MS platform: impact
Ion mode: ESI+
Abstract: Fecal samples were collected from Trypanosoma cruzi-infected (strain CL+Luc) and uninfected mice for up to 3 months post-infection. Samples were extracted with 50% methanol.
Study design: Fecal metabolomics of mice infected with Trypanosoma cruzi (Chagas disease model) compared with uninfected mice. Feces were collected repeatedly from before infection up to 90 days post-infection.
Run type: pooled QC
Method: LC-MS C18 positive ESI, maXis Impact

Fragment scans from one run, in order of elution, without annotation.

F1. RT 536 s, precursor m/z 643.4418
87.049 (3135) 89.063 (3943) 115.084 (3789) 117.097 (10000) 133.089 (9038)
157.126 (4827) 175.137 (4827) 177.117 (5864) 233.179 (3501) 319.175 (4290)
377.220 (2961) 389.246 (5537) 419.264 (3154) 447.291 (6348) 477.314 (2886)
491.306 (3557) 505.333 (4038) 563.371 (4326) 609.388 (3770) 621.413 (2847)
640.427 (4231) 641.940 (3328)

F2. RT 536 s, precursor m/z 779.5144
87.050 (329) 99.086 (461) 103.044 (298) 117.096 (1013) 157.109 (337)
157.127 (414) 175.137 (988) 186.126 (326) 233.177 (548) 313.205 (282)
371.241 (278) 389.251 (389) 402.265 (276) 447.295 (294) 491.311 (281)
505.333 (322) 518.340 (286) 563.378 (410) 607.368 (293) 665.412 (343)
723.450 (291) 779.519 (10000)

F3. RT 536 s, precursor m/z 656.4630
99.085 (5010) 115.079 (3589) 117.097 (9409) 133.091 (5122) 144.084 (4617)
157.126 (4290) 175.138 (9541) 177.114 (4136) 313.202 (5381) 371.240 (3809)
389.254 (3960) 426.261 (3633) 447.296 (9805) 481.272 (3457) 505.337 (10000)
513.317 (3960) 539.301 (3435) 621.418 (3523) 630.749 (4070) 654.075 (4880)
654.421 (3894) 654.756 (4419)

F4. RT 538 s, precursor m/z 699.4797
99.086 (214) 117.097 (544) 157.109 (311) 157.125 (237) 175.137 (473)
186.128 (358) 233.178 (279) 313.201 (158) 331.214 (284) 371.243 (171)
389.252 (591) 390.258 (203) 447.296 (721) 448.295 (200) 505.337 (650)
563.378 (613) 621.420 (396) 622.417 (168) 679.461 (205) 680.469 (181)
696.472 (182) 699.479 (10000)

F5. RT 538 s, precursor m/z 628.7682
89.067 (4253) 115.080 (6313) 117.097 (10000) 133.090 (6367) 157.127 (4160)
175.138 (7100) 233.176 (4983) 313.199 (2610) 389.255 (6367) 393.214 (3157)
447.288 (3977) 449.273 (2135) 505.329 (2793) 509.292 (2245) 549.358 (2281)
563.378 (5327) 567.343 (2227) 609.387 (2427) 625.408 (5054) 625.750 (2427)
626.423 (3340) 626.922 (2408)

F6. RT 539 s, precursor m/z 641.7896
89.065 (2725) 115.079 (3167) 117.097 (10000) 133.090 (4622) 175.139 (5576)
177.116 (3040) 233.179 (3582) 313.203 (2668) 331.212 (2839) 371.245 (3337)
389.253 (6235) 437.236 (3225) 447.292 (6846) 505.332 (5293) 549.339 (3323)
553.319 (2866) 563.382 (5308) 621.419 (5635) 639.409 (4180) 639.658 (2939)
639.754 (3752) 640.089 (3337)

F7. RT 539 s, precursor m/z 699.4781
81.038 (169) 115.079 (169) 117.096 (895) 133.090 (168) 157.108 (203)
157.126 (216) 175.136 (597) 186.128 (360) 233.180 (366) 313.199 (286)
331.214 (243) 389.256 (803) 447.295 (801) 448.301 (191) 505.335 (628)
506.342 (212) 563.376 (510) 564.380 (197) 621.419 (509) 622.421 (203)
679.456 (259) 699.479 (10000)

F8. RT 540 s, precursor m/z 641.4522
99.086 (2026) 115.079 (2844) 117.095 (7144) 133.089 (3328) 157.127 (2498)
175.137 (3062) 233.179 (2129) 313.204 (2283) 331.210 (2241) 389.254 (5640)
447.299 (4053) 495.279 (2600) 505.334 (4165) 563.381 (3379) 607.404 (2467)
611.361 (2098) 615.417 (3367) 615.738 (2620) 616.075 (2303) 621.419 (2047)
639.414 (10000) 639.747 (6685)

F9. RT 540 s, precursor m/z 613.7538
87.049 (1971) 89.066 (1360) 115.081 (1776) 117.096 (3210) 133.090 (2837)
157.128 (2201) 175.137 (3831) 177.116 (2184) 233.179 (1929) 285.012 (1622)
331.212 (1377) 355.071 (2489) 357.066 (1427) 389.251 (3806) 447.287 (3306)
505.332 (2898) 534.841 (1377) 563.373 (1656) 610.728 (1989) 611.068 (2064)
611.391 (10000) 611.891 (7622)

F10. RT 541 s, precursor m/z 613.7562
117.096 (6284) 133.090 (4995) 157.127 (2546) 175.137 (2153) 177.117 (2244)
223.069 (1698) 233.176 (1725) 285.010 (2386) 313.203 (2269) 331.211 (1975)
349.185 (2413) 355.072 (4639) 389.253 (5757) 407.234 (1930) 447.290 (4165)
476.298 (1680) 505.338 (4236) 523.309 (1876) 563.379 (2386) 611.069 (1948)
611.389 (10000) 611.897 (7471)

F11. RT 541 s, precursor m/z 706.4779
99.086 (3181) 115.080 (2874) 117.097 (10000) 133.090 (5962) 144.083 (2134)
157.128 (3665) 166.095 (2147) 175.137 (6992) 177.116 (2617) 363.198 (2174)
374.223 (2563) 389.241 (2659) 393.212 (3142) 407.233 (2255) 477.302 (2632)
505.335 (2954) 565.361 (2389) 581.355 (2026) 648.766 (2778) 649.097 (2241)
703.120 (2349) 703.445 (2496)

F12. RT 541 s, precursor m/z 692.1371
87.050 (4365) 99.086 (4204) 115.081 (6328) 117.096 (10000) 133.090 (5088)
175.137 (9912) 177.116 (3923) 233.176 (3997) 305.163 (4248) 389.251 (5942)
405.248 (3333) 407.228 (3142) 447.294 (4587) 505.332 (3806) 563.376 (5146)
609.385 (2935) 637.412 (2876) 653.414 (3054) 679.455 (4617) 688.789 (2803)
689.114 (4956) 689.452 (4734)

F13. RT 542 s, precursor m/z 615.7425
87.051 (460) 89.066 (383) 117.097 (1190) 133.090 (456) 175.137 (611)
177.118 (397) 233.178 (534) 313.204 (359) 331.208 (365) 349.185 (516)
389.252 (843) 407.233 (444) 418.252 (500) 447.293 (1271) 465.269 (417)
476.300 (454) 505.333 (930) 563.375 (853) 581.355 (611) 612.389 (526)
613.391 (436) 615.741 (10000)

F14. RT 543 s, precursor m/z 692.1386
87.050 (3020) 89.067 (2153) 99.085 (2788) 108.091 (1681) 115.081 (4189)
117.096 (10000) 133.090 (4741) 144.081 (2524) 157.127 (2130) 175.136 (5703)
177.115 (1906) 233.179 (3098) 313.201 (1959) 389.247 (2649) 447.290 (2581)
505.335 (2998) 563.378 (1743) 565.355 (1697) 621.412 (1697) 637.415 (2517)
688.783 (2524) 689.119 (2207)

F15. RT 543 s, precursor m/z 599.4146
87.051 (3047) 99.084 (4978) 117.096 (9033) 133.091 (5474) 157.126 (4849)
175.138 (10000) 255.161 (3862) 305.158 (4292) 313.202 (3970) 331.210 (5449)
363.196 (3928) 389.252 (8774) 425.260 (3928) 447.293 (9697) 480.292 (2854)
483.308 (3047) 505.335 (8350) 535.343 (3198) 537.324 (3521) 563.376 (6372)
595.360 (4785) 596.394 (3884)

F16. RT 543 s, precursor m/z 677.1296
87.050 (2666) 89.066 (3240) 99.085 (2739) 103.044 (2886) 115.079 (3240)
117.096 (10000) 133.090 (8408) 144.081 (3137) 151.087 (3196) 157.127 (4124)
175.138 (5801) 177.116 (6626) 363.199 (2681) 377.213 (3447) 435.254 (2930)
449.274 (2900) 637.410 (2886) 639.393 (3093) 667.420 (2739) 674.107 (4788)
674.441 (6567) 674.782 (3005)

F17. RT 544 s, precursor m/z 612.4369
87.049 (3794) 89.066 (2768) 117.096 (3663) 133.091 (2876) 175.137 (4892)
233.179 (2386) 313.202 (2637) 331.212 (2194) 349.182 (3007) 355.071 (5297)
389.252 (7065) 407.224 (2350) 447.291 (6131) 465.271 (3018) 476.306 (2291)
505.336 (3317) 523.303 (2160) 563.378 (4712) 581.358 (2219) 610.064 (10000)
610.398 (5582) 610.726 (7268)

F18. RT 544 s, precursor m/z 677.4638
87.050 (3828) 89.064 (5527) 99.086 (7065) 115.079 (2751) 117.097 (10000)
133.091 (6284) 157.126 (3098) 175.138 (6729) 177.116 (3630) 233.179 (3518)
391.235 (2590) 405.249 (3247) 505.331 (2764) 565.358 (2539) 579.376 (2539)
593.385 (3582) 609.380 (2776) 637.419 (3357) 651.430 (3284) 653.411 (2566)
674.109 (3743) 674.439 (4746)

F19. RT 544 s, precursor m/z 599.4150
99.084 (3474) 117.096 (9600) 133.091 (2981) 175.137 (6909) 177.114 (2815)
305.162 (4058) 313.202 (5010) 331.209 (2944) 363.202 (2668) 389.256 (9014)
396.243 (3125) 421.241 (2961) 447.294 (9287) 454.278 (2651) 479.284 (3767)
505.337 (10000) 506.339 (3328) 512.327 (4204) 537.329 (2871) 563.375 (6528)
595.371 (3547) 596.386 (5464)

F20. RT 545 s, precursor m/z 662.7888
87.050 (4319) 89.062 (4277) 99.085 (5898) 115.082 (5337) 117.096 (10000)
133.092 (8296) 157.128 (5205) 175.136 (6567) 177.118 (4709) 233.179 (3499)
447.295 (6802) 565.359 (3391) 593.388 (4126) 609.409 (4363) 637.418 (4558)
639.394 (4148) 651.431 (3997) 659.425 (7666) 659.699 (4060) 659.767 (7173)
659.941 (5420) 660.447 (4666)

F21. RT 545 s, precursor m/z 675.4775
87.050 (2800) 89.065 (3357) 99.086 (4104) 115.081 (4399) 117.096 (10000)
133.090 (7393) 144.082 (3618) 157.127 (3496) 175.136 (7861) 177.113 (2800)
197.120 (3164) 233.178 (2905) 347.203 (3130) 393.211 (3669) 447.290 (3147)
505.331 (4087) 549.357 (3184) 563.378 (3740) 621.428 (3164) 623.401 (2922)
649.759 (3425) 673.442 (4209)

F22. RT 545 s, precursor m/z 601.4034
87.049 (1407) 89.064 (969) 99.086 (1243) 117.095 (1974) 133.091 (890)
173.101 (822) 175.136 (1328) 313.199 (999) 331.216 (999) 367.221 (786)
389.254 (2778) 421.243 (974) 447.296 (2534) 461.274 (798) 483.302 (1279)
483.807 (774) 505.334 (2083) 541.352 (767) 563.376 (1663) 595.372 (1480)
598.396 (810) 601.400 (10000)

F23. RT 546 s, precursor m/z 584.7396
99.087 (3127) 117.099 (4934) 133.092 (3557) 175.136 (5791) 186.131 (2756)
233.179 (3315) 299.142 (3650) 313.201 (2588) 331.212 (2290) 371.248 (2253)
389.256 (10000) 403.249 (2179) 431.269 (2123) 447.296 (6519) 461.795 (2197)
490.311 (2365) 505.336 (2625) 551.340 (3035) 552.346 (2290) 563.376 (2812)
582.365 (5493) 582.869 (3333)

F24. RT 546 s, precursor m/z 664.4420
99.085 (373) 115.078 (452) 117.095 (958) 133.091 (829) 157.127 (474)
175.137 (869) 177.115 (847) 313.203 (367) 331.208 (371) 418.261 (417)
447.293 (651) 477.309 (387) 505.328 (720) 535.346 (415) 563.375 (436)
607.406 (373) 609.396 (432) 637.413 (395) 639.408 (385) 661.411 (385)
661.758 (476) 664.438 (10000)

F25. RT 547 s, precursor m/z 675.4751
87.051 (5010) 99.087 (4729) 115.079 (3701) 117.096 (10000) 133.090 (5176)
157.126 (4934) 166.095 (5513) 175.136 (9326) 177.115 (5942) 233.180 (5591)
389.253 (7739) 433.277 (3513) 447.297 (6392) 481.264 (3289) 505.335 (7217)
563.373 (6597) 607.412 (3328) 621.418 (5869) 650.102 (5234) 655.385 (3738)
673.443 (5591) 673.782 (5010)

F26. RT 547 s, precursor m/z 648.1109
89.066 (4431) 99.085 (3687) 117.097 (10000) 133.092 (6538) 175.135 (7505)
177.118 (4487) 233.180 (3650) 319.171 (3445) 349.188 (3127) 377.218 (3464)
389.252 (5791) 391.234 (3687) 419.262 (3743) 463.286 (3240) 505.324 (4004)
507.309 (3315) 621.415 (3445) 623.399 (3669) 637.427 (3127) 644.759 (5142)
645.103 (5269) 645.424 (3650)

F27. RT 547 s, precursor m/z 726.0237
99.086 (3259) 115.080 (3721) 117.097 (10000) 157.127 (4355) 175.137 (8027)
186.129 (3269) 233.179 (5215) 313.202 (2927) 331.208 (3115) 371.244 (2037)
389.253 (5825) 447.295 (7725) 448.300 (2133) 505.335 (7642) 563.379 (5967)
621.424 (5156) 622.423 (1807) 679.460 (4336) 680.464 (2825) 722.808 (3281)
723.143 (4004) 723.475 (2957)

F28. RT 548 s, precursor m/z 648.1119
87.050 (5205) 89.064 (4775) 99.085 (5288) 115.080 (5347) 117.095 (8481)
133.091 (10000) 144.080 (3936) 157.127 (4099) 175.137 (7109) 177.117 (5122)
389.250 (7563) 405.251 (4468) 419.262 (3647) 447.299 (6475) 493.299 (3606)
505.336 (5430) 521.333 (4119) 565.362 (3792) 593.376 (3770) 644.766 (6436)
645.091 (5903) 645.429 (5474)

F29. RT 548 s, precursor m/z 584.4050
115.080 (3660) 117.096 (9800) 133.092 (3057) 233.179 (3108) 299.142 (4060)
313.204 (3333) 371.243 (3284) 374.232 (2532) 377.221 (3132) 389.254 (6641)
435.259 (3784) 447.295 (10000) 461.300 (4111) 490.312 (2482) 493.300 (3835)
505.335 (5015) 551.349 (2957) 563.378 (3533) 581.049 (6392) 581.383 (6616)
582.372 (9897) 582.878 (7241)

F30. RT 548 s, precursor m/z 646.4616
89.065 (5615) 99.085 (5830) 115.080 (4404) 117.096 (7544) 133.091 (6841)
157.126 (5381) 175.137 (10000) 177.117 (4795) 233.180 (4270) 331.207 (4075)
389.253 (6411) 391.234 (4424) 447.300 (5381) 477.305 (4639) 505.332 (4814)
563.378 (5811) 623.401 (5166) 625.379 (4016) 643.411 (6411) 643.668 (4932)
644.419 (4697) 644.758 (4951)

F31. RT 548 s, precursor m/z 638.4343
87.049 (1528) 99.085 (912) 117.096 (1350) 133.091 (935) 157.126 (635)
175.137 (1685) 177.114 (608) 233.179 (681) 389.254 (1327) 447.293 (1171)
505.302 (529) 505.337 (947) 533.347 (529) 563.376 (798) 617.911 (529)
621.420 (673) 634.754 (2693) 635.089 (10000) 635.422 (7808) 635.758 (3901)
636.091 (1213) 636.426 (650)

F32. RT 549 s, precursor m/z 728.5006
99.085 (262) 115.081 (201) 117.096 (692) 157.110 (258) 157.126 (302)
175.137 (598) 186.128 (283) 233.178 (279) 313.204 (202) 331.213 (284)
371.242 (225) 389.254 (791) 447.296 (922) 448.296 (188) 505.337 (649)
506.344 (212) 563.380 (494) 564.382 (164) 621.419 (481) 622.422 (189)
679.462 (430) 728.500 (10000)

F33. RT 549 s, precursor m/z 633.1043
87.049 (8564) 89.065 (4421) 117.096 (10000) 133.091 (4929) 157.129 (3718)
175.136 (6113) 177.116 (3872) 186.127 (2522) 233.179 (2832) 331.207 (2549)
447.300 (3210) 449.269 (2493) 463.288 (2705) 505.333 (3027) 535.345 (2944)
565.357 (2661) 593.386 (2803) 621.416 (3169) 623.399 (2590) 630.084 (7056)
630.415 (4888) 630.753 (3281)

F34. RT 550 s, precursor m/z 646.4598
87.049 (3042) 115.080 (3901) 117.095 (10000) 133.091 (5674) 157.126 (3401)
175.138 (4814) 233.177 (3223) 313.201 (3594) 351.228 (3196) 389.251 (6201)
393.214 (4685) 447.296 (5903) 491.317 (3452) 505.334 (4558) 563.375 (5303)
621.418 (5518) 625.381 (4480) 643.167 (2991) 643.396 (3850) 644.081 (4058)
644.420 (4968) 644.760 (3889)

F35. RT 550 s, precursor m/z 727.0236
87.050 (1770) 99.085 (2416) 115.080 (3070) 117.096 (10000) 133.091 (2280)
157.108 (2575) 157.127 (3216) 175.138 (7968) 177.118 (2196) 186.129 (3465)
233.179 (5926) 313.205 (2491) 331.214 (2112) 371.244 (1797) 389.252 (7662)
447.295 (9796) 505.335 (5375) 563.376 (5899) 564.376 (1872) 621.418 (4559)
622.426 (1876) 679.460 (4532)

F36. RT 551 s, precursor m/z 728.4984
87.049 (160) 99.086 (171) 115.081 (251) 117.096 (898) 133.090 (290)
157.109 (319) 157.125 (277) 175.137 (617) 186.128 (439) 233.178 (315)
313.200 (211) 331.213 (228) 389.254 (649) 447.295 (791) 448.303 (197)
505.335 (788) 506.339 (252) 563.380 (606) 621.420 (510) 679.457 (464)
680.466 (158) 728.498 (10000)

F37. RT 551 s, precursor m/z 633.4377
87.049 (3733) 89.064 (3394) 99.087 (2489) 117.095 (10000) 133.092 (4819)
175.139 (5273) 177.116 (2761) 233.179 (3789) 313.200 (3076) 331.210 (3010)
349.186 (3359) 389.250 (6426) 419.259 (2886) 433.282 (2512) 447.292 (8428)
448.299 (2942) 477.303 (2522) 505.333 (7783) 563.374 (4888) 621.419 (4966)
630.077 (2749) 631.907 (3530)

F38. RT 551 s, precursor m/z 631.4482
87.049 (2494) 99.085 (2646) 115.081 (1979) 117.096 (8687) 133.091 (4380)
144.082 (2236) 175.136 (5142) 177.117 (3396) 233.177 (3489) 313.205 (2822)
349.183 (2471) 389.250 (7070) 419.257 (2366) 447.295 (10000) 448.295 (2810)
476.293 (3208) 505.329 (6699) 563.375 (5830) 581.349 (2961) 621.418 (5669)
629.395 (2529) 629.747 (2927)

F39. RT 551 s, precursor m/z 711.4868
87.050 (2632) 89.065 (2527) 99.086 (5698) 115.081 (4609) 117.096 (8525)
133.091 (10000) 151.090 (3101) 157.127 (5356) 175.137 (7710) 177.116 (2644)
233.180 (4514) 393.212 (2515) 405.249 (2842) 449.272 (2725) 483.306 (2585)
637.411 (2876) 639.395 (2362) 683.423 (2502) 707.796 (2515) 708.124 (4946)
708.467 (6831) 708.803 (3169)

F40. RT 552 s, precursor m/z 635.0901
87.050 (539) 99.086 (527) 117.096 (1665) 133.091 (599) 157.109 (526)
175.138 (1111) 233.179 (400) 313.201 (639) 331.210 (721) 349.187 (574)
371.238 (423) 380.251 (399) 389.257 (1000) 407.228 (523) 418.258 (381)
447.289 (1356) 505.332 (1113) 563.377 (997) 621.419 (837) 632.164 (481)
632.411 (549) 635.089 (10000)

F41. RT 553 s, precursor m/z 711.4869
87.049 (4739) 89.065 (4019) 99.086 (4553) 115.081 (6157) 117.096 (9380)
133.091 (8857) 157.126 (4031) 175.137 (10000) 177.117 (3694) 233.178 (4900)
389.248 (2661) 447.291 (3408) 449.273 (2822) 579.382 (2786) 609.379 (2737)
639.405 (2861) 651.431 (2886) 695.456 (3606) 707.794 (2810) 708.129 (6094)
708.458 (3582) 708.803 (4092)

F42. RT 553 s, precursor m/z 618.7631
89.066 (4001) 99.087 (3521) 115.080 (2502) 117.096 (8853) 133.091 (5396)
157.126 (4458) 175.137 (7573) 177.117 (3743) 233.179 (4551) 313.201 (2517)
331.209 (2698) 361.220 (2477) 375.233 (3013) 389.255 (6206) 425.263 (2673)
447.297 (10000) 483.306 (2686) 505.334 (5239) 537.323 (3665) 563.379 (6479)
595.368 (2856) 615.737 (3247)

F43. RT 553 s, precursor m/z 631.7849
87.051 (1970) 89.065 (2189) 99.087 (2866) 115.079 (2235) 117.097 (7358)
133.092 (1924) 175.137 (4844) 233.178 (2095) 313.203 (2399) 331.211 (3215)
349.188 (3325) 389.250 (5508) 447.295 (6948) 476.301 (3521) 505.337 (6948)
506.340 (2017) 563.379 (4353) 581.357 (1931) 621.421 (4409) 629.412 (10000)
629.745 (6714) 630.077 (6636)

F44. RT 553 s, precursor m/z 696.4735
87.049 (5107) 89.065 (3865) 99.086 (4614) 115.080 (4749) 117.097 (10000)
133.090 (6592) 157.127 (4202) 175.137 (5610) 177.117 (3184) 233.179 (3274)
363.202 (3564) 419.261 (2961) 447.294 (2915) 463.291 (3564) 505.332 (3530)
551.340 (3230) 681.442 (3865) 693.456 (9395) 693.794 (6211) 694.124 (4146)
694.459 (3074) 696.468 (3486)

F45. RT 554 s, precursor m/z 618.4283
99.087 (3257) 115.080 (3989) 117.096 (10000) 133.089 (5542) 157.127 (3423)
175.136 (8584) 233.180 (3347) 305.160 (5200) 313.201 (3635) 331.213 (3181)
363.203 (5444) 389.252 (8184) 390.254 (3977) 396.243 (2993) 425.265 (4658)
447.294 (9253) 454.286 (3030) 505.336 (9102) 537.324 (4382) 563.380 (6816)
595.367 (4167) 615.061 (3081)

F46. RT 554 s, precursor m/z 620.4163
115.081 (477) 117.096 (906) 133.091 (499) 175.136 (683) 177.117 (463)
233.177 (417) 313.201 (407) 331.212 (433) 363.203 (375) 367.223 (473)
389.251 (1232) 390.258 (385) 396.244 (436) 396.743 (363) 447.295 (1240)
448.299 (517) 505.334 (912) 506.340 (375) 512.334 (398) 563.379 (797)
595.368 (619) 620.412 (10000)

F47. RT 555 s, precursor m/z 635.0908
87.050 (587) 99.086 (604) 117.097 (1470) 157.126 (460) 175.135 (739)
313.204 (499) 349.187 (617) 351.226 (447) 389.252 (1554) 418.258 (484)
447.292 (1760) 448.300 (540) 467.309 (557) 505.333 (1288) 563.381 (1371)
581.351 (688) 621.422 (765) 632.430 (1425) 632.931 (778) 633.152 (529)
633.386 (443) 635.089 (10000)

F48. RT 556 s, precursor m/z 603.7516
89.064 (2712) 115.080 (4336) 117.096 (6475) 133.089 (2854) 175.138 (5400)
186.128 (2371) 313.200 (3040) 319.174 (2930) 331.210 (2876) 377.216 (3315)
389.255 (5303) 433.274 (2712) 447.296 (10000) 461.284 (2415) 490.319 (3062)
493.297 (2590) 505.332 (5806) 519.339 (2491) 563.380 (5278) 600.395 (2294)
601.063 (2371) 601.404 (3096)

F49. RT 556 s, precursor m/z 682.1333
89.065 (3577) 99.085 (4790) 115.080 (3994) 117.096 (10000) 133.090 (5327)
144.083 (2798) 157.127 (4160) 175.136 (6182) 177.116 (3557) 233.179 (3228)
349.187 (2380) 361.222 (2925) 389.252 (2896) 419.267 (2983) 447.289 (3896)
505.331 (2566) 521.340 (3867) 593.385 (2380) 621.418 (3284) 678.783 (2925)
679.118 (3149) 679.455 (3975)

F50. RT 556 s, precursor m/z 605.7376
117.095 (796) 157.125 (396) 175.138 (449) 233.179 (338) 313.200 (575)
319.174 (371) 331.211 (424) 371.241 (377) 377.213 (350) 389.253 (1174)
403.247 (353) 432.276 (499) 433.271 (383) 447.292 (966) 461.295 (347)
490.312 (388) 505.339 (1018) 548.353 (357) 551.341 (378) 563.373 (870)
603.404 (661) 605.736 (10000)

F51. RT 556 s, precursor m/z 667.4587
87.049 (8340) 89.066 (3201) 99.085 (2406) 115.082 (4648) 117.095 (8574)
133.091 (3599) 157.127 (2457) 175.138 (6074) 177.116 (3701) 233.178 (3650)
361.223 (2375) 377.215 (2426) 417.271 (3252) 447.284 (2446) 493.295 (2751)
521.322 (3027) 565.359 (2700) 653.402 (2406) 664.105 (5962) 664.436 (10000)
664.773 (5557) 665.431 (2334)

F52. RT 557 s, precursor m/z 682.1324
87.049 (3875) 89.065 (3333) 99.084 (3237) 115.080 (3713) 117.095 (10000)
133.091 (9346) 157.125 (5889) 175.136 (8052) 319.176 (2744) 377.218 (2954)
389.252 (3750) 447.295 (4910) 463.289 (3572) 491.311 (2708) 505.332 (3552)
521.332 (2649) 563.371 (2896) 609.381 (2583) 621.415 (3923) 678.778 (4246)
679.110 (3030) 679.443 (6475)

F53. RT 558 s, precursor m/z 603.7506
89.065 (3813) 117.097 (5278) 133.091 (3887) 175.136 (5078) 233.177 (3086)
313.202 (4016) 319.175 (4004) 331.212 (2861) 377.216 (3350) 389.251 (10000)
447.294 (6484) 448.298 (3313) 461.294 (2349) 490.317 (2576) 490.812 (2360)
505.335 (6675) 519.331 (2896) 551.347 (3921) 563.376 (5815) 600.391 (4219)
600.728 (5171) 601.058 (2205)

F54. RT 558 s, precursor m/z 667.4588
87.049 (7563) 89.065 (3381) 99.087 (4377) 117.096 (9585) 133.090 (5776)
151.091 (3303) 157.127 (5039) 175.137 (7812) 177.117 (5479) 233.179 (3135)
377.215 (3108) 389.253 (3174) 419.264 (4934) 447.293 (3342) 477.301 (3252)
563.380 (3162) 595.362 (3601) 621.418 (3562) 664.105 (4338) 664.435 (10000)
664.773 (5767) 665.102 (3718)

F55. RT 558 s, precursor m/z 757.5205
99.084 (356) 115.080 (406) 117.096 (1228) 133.090 (284) 157.108 (471)
157.126 (533) 175.136 (1046) 186.128 (551) 233.177 (687) 313.202 (368)
331.211 (372) 389.251 (855) 409.269 (282) 447.293 (1213) 448.298 (349)
505.336 (1190) 506.340 (350) 563.376 (906) 621.419 (809) 679.458 (692)
737.499 (684) 757.519 (10000)

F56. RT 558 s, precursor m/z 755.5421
87.050 (1829) 99.085 (2686) 108.091 (1809) 115.079 (2440) 117.095 (10000)
133.092 (1490) 157.111 (1907) 157.125 (3037) 175.137 (8174) 186.127 (3003)
233.178 (4341) 313.201 (1938) 331.211 (1628) 389.252 (5142) 447.293 (6436)
505.337 (7036) 563.374 (5493) 564.381 (1680) 621.416 (4358) 679.459 (4023)
680.464 (1503) 737.502 (3213)

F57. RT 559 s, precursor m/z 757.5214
87.050 (291) 99.086 (449) 115.080 (335) 117.096 (1129) 157.109 (361)
157.126 (541) 175.137 (900) 186.128 (437) 215.150 (259) 233.178 (529)
331.213 (360) 371.243 (267) 389.253 (795) 447.295 (1149) 496.331 (273)
505.335 (1007) 506.340 (292) 563.377 (886) 621.421 (772) 679.460 (685)
737.504 (503) 757.521 (10000)

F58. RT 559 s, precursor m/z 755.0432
87.050 (2402) 99.086 (2043) 115.081 (2896) 117.096 (10000) 157.109 (2163)
157.126 (4280) 175.137 (8403) 186.127 (4065) 215.150 (1897) 233.179 (4607)
291.220 (1658) 313.203 (1705) 331.212 (2729) 389.253 (6270) 447.294 (8643)
448.298 (2028) 505.336 (7197) 506.340 (2344) 563.378 (6309) 621.422 (4526)
679.462 (4231) 737.504 (3828)

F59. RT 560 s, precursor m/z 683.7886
89.066 (472) 99.085 (608) 117.096 (882) 133.090 (650) 144.082 (563)
157.126 (509) 175.137 (952) 233.177 (639) 331.212 (489) 389.249 (652)
437.238 (536) 447.296 (1122) 491.306 (571) 505.337 (1153) 549.350 (739)
563.380 (755) 607.387 (507) 611.362 (573) 621.420 (863) 669.401 (543)
679.462 (718) 683.788 (10000)

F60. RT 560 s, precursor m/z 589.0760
99.085 (2334) 117.096 (6558) 133.091 (2845) 157.123 (2369) 175.137 (4926)
177.117 (2454) 233.178 (2521) 331.212 (3305) 389.252 (10000) 391.233 (2521)
439.277 (2556) 447.293 (6610) 448.298 (4772) 449.280 (2487) 505.335 (6358)
507.313 (2811) 526.345 (2965) 563.382 (4926) 565.373 (3596) 585.722 (6221)
586.052 (3493) 586.391 (2811)
